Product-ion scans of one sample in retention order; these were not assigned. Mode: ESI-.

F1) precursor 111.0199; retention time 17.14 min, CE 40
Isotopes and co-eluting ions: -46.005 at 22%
111.0198=999 80.0175=17 78.9765=16

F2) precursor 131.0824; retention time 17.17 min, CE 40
131.0823=999 114.0196=136 73.0295=124 87.0450=114 113.0353=103 59.0136=93 85.0293=81 71.0136=51 85.0656=51 88.0405=42 75.0088=40 121.0317=40 57.0343=38

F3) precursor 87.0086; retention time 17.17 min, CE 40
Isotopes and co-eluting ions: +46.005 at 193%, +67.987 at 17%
87.0086=999 50.0245=99

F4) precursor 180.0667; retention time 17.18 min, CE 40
59.0136=999 163.0399=546 180.0666=379 119.0501=359 60.0170=187 72.0090=167 93.0343=150 101.0243=56 89.0241=52 96.9695=52 136.0877=29 136.0761=23 71.0138=22 88.0122=22 78.9592=20

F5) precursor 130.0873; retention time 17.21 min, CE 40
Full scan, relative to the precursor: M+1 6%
130.0872=999 125.4635=11

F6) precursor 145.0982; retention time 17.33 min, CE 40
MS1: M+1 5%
145.0981=999 128.5647=17 63.8231=14 58.1933=14 143.0832=13 57.2885=12 50.4634=11

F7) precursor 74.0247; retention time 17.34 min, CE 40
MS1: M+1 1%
74.0247=999 62.9288=13 51.7347=10

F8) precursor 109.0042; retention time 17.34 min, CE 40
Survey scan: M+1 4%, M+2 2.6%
67.0189=999 86.3989=627 60.1391=502 79.6574=502

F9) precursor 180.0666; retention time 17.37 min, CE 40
59.0136=999 163.0399=530 180.0665=367 119.0500=348 72.0090=177 60.0169=171 93.0343=110 96.9695=52 101.0243=37 138.0128=28 89.0247=26 71.0138=22

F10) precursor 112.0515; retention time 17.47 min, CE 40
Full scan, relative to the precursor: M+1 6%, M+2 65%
112.0515=999 68.9957=74

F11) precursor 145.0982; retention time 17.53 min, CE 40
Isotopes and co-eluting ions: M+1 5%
145.0981=999 117.1767=17 71.8614=14 85.5296=14 55.1950=13 127.6755=13

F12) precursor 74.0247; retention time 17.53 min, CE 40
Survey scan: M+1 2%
74.0247=999 61.1579=11 61.2490=11

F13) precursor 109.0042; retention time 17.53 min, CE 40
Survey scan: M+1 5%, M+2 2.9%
81.3651=999 80.4442=960 70.7888=899 76.4088=892 76.5935=872

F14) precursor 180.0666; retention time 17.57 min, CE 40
59.0136=999 163.0400=479 180.0663=388 119.0500=335 60.0170=187 72.0090=146 93.0342=145 89.0244=51 96.9695=48 71.0138=42 78.9589=36 101.0247=22 136.0871=22

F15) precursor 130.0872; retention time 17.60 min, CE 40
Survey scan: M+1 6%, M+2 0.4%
130.0872=999 74.3485=10

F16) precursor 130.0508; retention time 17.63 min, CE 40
88.0406=999

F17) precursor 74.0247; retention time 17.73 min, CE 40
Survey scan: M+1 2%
74.0247=999 63.6027=14 51.2919=13 68.9984=13

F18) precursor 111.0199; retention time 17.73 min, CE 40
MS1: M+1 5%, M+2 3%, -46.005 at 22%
111.0198=999 100.1832=24 67.0186=20 108.3637=20 68.6792=19 109.2020=18 82.2148=17 64.4485=17 60.4037=15

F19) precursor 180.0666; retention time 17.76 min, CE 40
59.0136=999 163.0398=384 180.0664=327 119.0501=320 60.0169=174 72.0090=118 93.0344=115 89.0242=60 101.0244=45 96.9695=40 78.9589=35 71.0137=31 162.0480=29 74.0245=24 84.9907=20

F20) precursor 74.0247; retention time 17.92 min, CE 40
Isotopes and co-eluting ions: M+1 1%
74.0246=999 55.9789=17 70.7120=13

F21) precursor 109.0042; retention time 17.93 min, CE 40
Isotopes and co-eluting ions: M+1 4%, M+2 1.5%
67.0189=999 91.0690=850 55.0611=812 53.0445=791 66.0286=744

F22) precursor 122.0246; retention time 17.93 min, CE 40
122.0244=999 94.0296=217 94.9797=162

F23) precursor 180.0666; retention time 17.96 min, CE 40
59.0136=999 163.0398=418 180.0665=373 119.0500=357 60.0170=196 72.0091=152 93.0343=108 89.0245=43 101.0243=32 106.0420=30 96.9695=30 87.0086=24 108.0200=23

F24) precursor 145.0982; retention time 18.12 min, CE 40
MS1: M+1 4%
145.0981=999 97.0770=20 97.4615=15 113.3857=15 107.5588=15 64.0301=15 125.6357=15

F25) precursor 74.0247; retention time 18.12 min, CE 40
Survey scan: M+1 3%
74.0247=999 62.0631=11

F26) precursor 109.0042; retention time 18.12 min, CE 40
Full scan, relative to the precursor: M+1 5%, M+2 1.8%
79.5674=999 55.4390=792 81.8970=757 50.3906=734 58.4129=707 54.4693=663

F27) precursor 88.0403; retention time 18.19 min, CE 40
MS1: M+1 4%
88.0403=999 76.5091=13

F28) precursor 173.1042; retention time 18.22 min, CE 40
154.9473=999 131.0825=118 155.9470=38 76.9698=26

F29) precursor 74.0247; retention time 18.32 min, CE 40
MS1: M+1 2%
74.0247=999 56.7908=12

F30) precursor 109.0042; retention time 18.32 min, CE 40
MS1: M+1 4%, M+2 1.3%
67.0188=999 84.5982=701 58.0437=674 67.7393=623 101.6572=618 66.2474=597 79.5558=592 60.7695=543

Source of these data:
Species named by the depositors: Homo sapiens
Mass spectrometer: Thermo Q Exactive Plus Orbitrap
Sample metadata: chromatography: HILIC; Water''s Xbridge amide (100 x 3mm, 3.5 um); material: Brain
Data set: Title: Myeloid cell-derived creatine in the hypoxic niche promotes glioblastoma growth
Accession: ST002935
